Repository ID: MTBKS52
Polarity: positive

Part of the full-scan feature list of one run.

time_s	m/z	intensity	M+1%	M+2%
684	153.978	1.6e1	-	-
684	139.017	1.0e1	-	-
685	130.007	1.1e1	-	-
685	313.878	6.1e0	-	-
686	101.045	9.1e0	-	-
686	109.519	6.1e0	-	-
686	223.986	2.1e1	-	-
687	153.024	3.0e0	-	-
688	101.508	5.2e0	-	-
688	127.976	4.1e0	-	-
689	478.282	3.3e1	-	-
689	128.958	3.0e1	-	-
689	242.891	1.3e1	-	-
689	101.009	7.7e0	-	-
690	129.032	8.1e0	-	-
690	237.940	4.1e0	-	-
691	182.979	7.6e1	-	-
691	537.291	3.1e1	-	-
691	179.009	6.1e0	-	-
693	119.060	4.1e0	-	-
693	111.524	5.3e1	-	-
693	188.980	9.1e0	-	-
693	111.772	4.8e0	-	-
694	130.970	5.1e1	-	-
694	113.968	3.8e1	-	-
694	117.967	9.9e0	-	-
694	256.944	7.1e0	-	-
694	107.072	4.1e0	-	-
695	137.959	7.2e0	-	-
695	112.514	2.4e1	-	-
695	199.992	1.2e1	-	-
696	139.990	3.7e1	-	-
696	112.518	3.1e1	-	-
698	111.519	5.1e1	-	-
698	100.510	4.8e1	-	-
698	147.963	1.4e1	-	-
698	138.970	5.1e0	-	-
698	114.014	9.5e0	-	-
699	102.093	5.1e0	-	-
699	125.962	1.4e1	-	-
